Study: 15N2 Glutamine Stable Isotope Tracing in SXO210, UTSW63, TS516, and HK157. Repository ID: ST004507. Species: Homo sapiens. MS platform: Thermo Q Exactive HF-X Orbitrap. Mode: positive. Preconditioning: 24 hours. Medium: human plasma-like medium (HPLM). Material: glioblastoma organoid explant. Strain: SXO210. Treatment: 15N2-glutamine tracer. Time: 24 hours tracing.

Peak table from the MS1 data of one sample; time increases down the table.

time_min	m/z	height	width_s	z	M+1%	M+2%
2.37	209.041	6.8e5	9	-	-	-
2.37	235.120	5.5e5	19	-	-	-
2.37	432.279	5.4e5	11	-	-	-
2.37	127.086	5.2e5	7	-	-	-
2.37	124.052	3.9e5	6	-	-	-
2.37	388.305	2.6e5	8	-	-	-
2.37	176.091	2.5e5	11	-	-	-
2.37	117.102	1.9e5	17	-	-	-
2.37	402.179	1.6e5	6	-	-	-
2.37	789.545	1.5e5	6	-	-	-
2.39	115.050	4.6e5	7	-	-	-
2.39	332.281	2.9e5	13	-	-	-
2.39	354.284	2.6e5	10	-	-	-
2.39	228.123	2.5e5	14	-	-	-
2.39	104.016	2.4e5	7	-	-	-
2.41	837.545	8.5e5	26	-	-	-
2.41	838.557	8.0e5	33	-	-	-
2.41	332.311	4.5e5	15	-	-	-
2.41	813.544	3.5e5	38	-	-	-
2.41	467.217	2.8e5	11	-	-	-
2.41	314.341	2.5e5	10	-	-	-
2.41	299.349	2.5e5	14	-	-	-
2.41	106.086	1.9e5	38	-	-	-
2.43	223.063	2.3e5	23	-	-	-
2.43	440.357	2.2e5	36	-	-	-
2.45	83.082	4.9e5	21	-	-	-
2.45	74.060	3.7e5	7	-	-	-
2.45	83.332	2.2e5	10	-	-	-
2.45	77.820	1.9e5	10	-	-	-
2.46	172.116	3.8e5	14	-	-	-
2.46	312.325	2.0e5	11	-	-	-
2.48	814.557	8.7e5	31	-	-	-
2.48	812.540	6.4e5	30	-	-	-
2.48	304.396	4.3e5	7	-	-	-
2.48	332.296	4.2e5	15	-	-	-
2.48	199.180	2.9e5	15	-	-	-
2.48	300.468	2.9e5	33	-	-	-
2.50	374.341	7.1e5	11	-	-	-
2.50	330.315	7.0e5	18	-	-	-
2.50	74.097	3.6e5	17	-	-	-
2.50	841.576	3.4e5	31	-	-	-
2.52	839.561	4.1e5	17	-	-	-
2.52	304.256	3.0e5	27	-	-	-
2.52	304.340	2.2e5	7	-	-	-
2.54	130.159	8.5e5	14	-	-	-
2.54	332.361	3.2e5	11	-	-	-
2.54	300.201	3.0e5	13	-	-	-
2.54	213.240	2.9e5	24	-	-	-
2.54	227.059	2.0e5	28	-	-	-
2.58	302.283	8.0e5	22	-	-	-
2.58	332.446	5.0e5	15	-	-	-
2.58	400.377	4.2e5	19	-	-	-
2.58	87.055	3.1e5	22	-	-	-
2.58	72.081	2.4e5	25	-	-	-
2.58	76.325	1.6e5	9	-	-	-
2.60	112.075	8.5e5	13	-	-	-
2.60	840.572	6.7e5	30	-	-	-
2.60	76.074	5.1e5	22	-	-	-
2.60	815.560	4.3e5	25	-	-	-
2.60	783.570	4.1e5	14	-	-	-
2.60	372.346	3.2e5	31	-	-	-
2.60	354.284	3.0e5	16	-	-	-
2.60	203.183	2.9e5	33	-	-	-
2.60	119.126	2.8e5	10	-	-	-
2.60	76.324	2.6e5	17	-	-	-
2.60	77.865	1.9e5	26	-	-	-
2.62	402.178	3.9e5	9	-	-	-
2.62	134.117	3.1e5	31	-	-	-
2.62	148.063	2.7e5	18	-	-	-
2.62	253.190	2.4e5	26	-	-	-
2.62	81.988	2.3e5	11	-	-	-
2.64	304.333	5.4e5	15	-	-	-
2.64	304.269	5.0e5	21	-	-	-
2.64	86.060	4.9e5	22	-	-	-
2.64	304.322	3.6e5	21	-	-	-
2.64	304.262	3.1e5	6	-	-	-
2.64	792.565	2.7e5	14	-	-	-
2.64	248.169	2.4e5	10	-	-	-
2.64	243.098	2.4e5	19	-	-	-
2.64	148.130	2.3e5	17	-	-	-
2.64	84.044	2.3e5	9	-	-	-
2.64	305.703	2.1e5	7	-	-	-
2.64	77.819	1.9e5	13	-	-	-
2.65	132.101	6.1e5	8	-	-	-
2.65	651.532	3.1e5	11	-	-	-
2.65	305.204	2.7e5	17	-	-	-
2.65	106.065	2.1e5	8	-	-	-
2.67	455.245	3.9e5	26	-	-	-
2.67	172.116	2.1e5	24	-	-	-
2.69	423.181	3.6e5	27	-	-	-
2.69	376.356	3.2e5	31	-	-	-
2.69	295.102	2.5e5	9	-	-	-
2.69	109.101	1.1e5	10	-	-	-
2.71	256.299	3.5e5	33	-	-	-
2.71	221.084	3.4e5	33	-	-	-
2.71	101.071	3.4e5	28	-	-	-
2.71	572.435	2.4e5	10	-	-	-
2.71	717.588	2.1e5	11	-	-	-
2.71	110.071	1.6e5	13	-	-	-
2.73	151.115	4.8e5	60	-	-	-
2.73	814.686	3.7e5	19	-	-	-
2.73	304.280	3.4e5	9	-	-	-
2.73	785.587	2.2e5	14	-	-	-
2.73	146.081	1.4e5	15	-	-	-
2.75	304.396	8.0e5	13	-	-	-
2.75	304.315	6.0e5	24	-	-	-
2.75	167.092	3.5e5	22	-	-	-
2.75	247.636	3.3e5	17	-	-	-
2.75	94.929	3.0e5	10	-	-	-
2.75	155.154	2.8e5	16	-	-	-
2.75	228.628	2.7e5	11	-	-	-
2.75	377.228	2.7e5	16	-	-	-
2.75	97.039	2.6e5	9	-	-	-
2.75	227.185	2.0e5	10	-	-	-
2.75	114.073	1.9e5	16	-	-	-
2.77	332.442	2.8e5	11	-	-	-
2.77	227.116	2.7e5	10	-	-	-
2.79	430.387	7.0e5	27	1	37	-
2.79	300.325	3.3e5	27	-	-	-
2.79	223.063	2.4e5	8	-	-	-
2.79	438.378	2.2e5	8	-	-	-
2.79	396.331	2.2e5	15	-	-	-
2.79	212.151	2.0e5	65	-	-	-
2.79	347.313	1.9e5	16	-	-	-
2.79	212.603	1.7e5	22	-	-	-
2.79	84.064	1.6e5	15	-	-	-
2.79	94.065	1.5e5	19	-	-	-
2.81	74.060	3.7e5	53	-	-	-
2.81	249.144	2.4e5	11	-	-	-
2.81	768.551	2.3e5	49	-	-	-
2.81	290.268	1.4e5	9	-	-	-
2.81	305.204	1.3e5	17	-	-	-
2.83	188.091	2.9e5	18	-	-	-
2.83	212.099	2.6e5	17	-	-	-
2.83	228.123	2.3e5	22	-	-	-
2.83	776.557	2.2e5	37	-	-	-
2.83	304.343	1.3e5	30	-	-	-
2.84	332.218	1.8e5	9	-	-	-
2.84	304.270	1.8e5	15	-	-	-
2.84	159.112	1.2e5	21	-	-	-
2.84	816.569	1.1e5	15	-	-	-
2.86	808.582	2.1e5	15	-	-	-
2.86	212.037	1.8e5	73	-	-	-
2.86	77.819	1.2e5	9	-	-	-
2.86	774.598	1.1e5	7	-	-	-
2.86	89.107	9.4e4	10	-	-	-
2.88	100.112	2.5e5	11	-	-	-
2.88	214.099	2.2e5	15	-	-	-
2.88	454.387	2.0e5	11	-	-	-
2.88	748.525	1.2e5	11	-	-	-
2.88	80.331	8.5e4	9	-	-	-
2.90	165.113	5.1e5	69	-	-	-
2.90	247.636	2.1e5	11	-	-	-
2.90	208.108	1.6e5	11	-	-	-
2.90	188.127	1.3e5	8	-	-	-
2.94	286.309	1.4e5	8	-	-	-
2.94	449.326	8.8e4	10	-	-	-
2.94	424.362	8.5e4	7	-	-	-
2.96	304.202	4.0e5	9	-	-	-
2.96	212.089	3.2e5	7	-	-	-
2.96	724.525	2.4e5	14	-	-	-
2.96	151.096	2.3e5	23	-	-	-
2.96	606.551	1.8e5	22	-	-	-
2.96	777.560	1.5e5	39	-	-	-
2.96	332.219	1.2e5	13	-	-	-
2.96	117.102	1.2e5	50	-	-	-
2.96	525.375	1.1e5	9	-	-	-
2.96	319.282	9.4e4	21	-	-	-
2.98	336.192	2.3e5	24	-	-	-
2.98	663.451	1.9e5	11	-	-	-
2.98	76.039	1.8e5	33	-	-	-
2.98	72.044	1.4e5	29	-	-	-
2.98	272.257	1.3e5	11	-	-	-
2.98	753.584	6.7e4	7	-	-	-
3.00	89.079	2.3e5	38	-	-	-
3.00	167.100	1.3e5	13	-	-	-
3.00	276.268	1.3e5	14	-	-	-
3.00	213.094	1.0e5	13	-	-	-
3.02	104.107	7.5e5	6	-	-	-
3.02	96.922	3.6e5	8	-	-	-
3.02	97.039	1.6e5	26	-	-	-
3.02	380.173	1.0e5	17	-	-	-
3.02	394.351	1.0e5	34	-	-	-
3.02	219.107	1.0e5	11	-	-	-
3.02	799.542	9.4e4	6	-	-	-
3.02	452.392	9.2e4	9	-	-	-
3.02	512.414	8.9e4	24	-	-	-
3.02	213.113	7.2e4	9	-	-	-
3.02	136.112	7.2e4	9	-	-	-
3.03	116.070	4.8e5	23	-	-	-
3.03	747.570	8.8e4	18	-	-	-
3.05	432.236	1.7e5	17	-	-	-
3.05	376.258	1.2e5	13	-	-	-
3.05	135.084	1.1e5	14	-	-	-
3.07	251.053	1.1e5	7	-	-	-
3.07	146.081	8.5e4	22	-	-	-
3.09	229.199	8.2e4	8	-	-	-
3.09	77.817	8.1e4	10	-	-	-
3.09	124.039	6.9e4	17	-	-	-
3.09	431.382	6.8e4	8	-	-	-
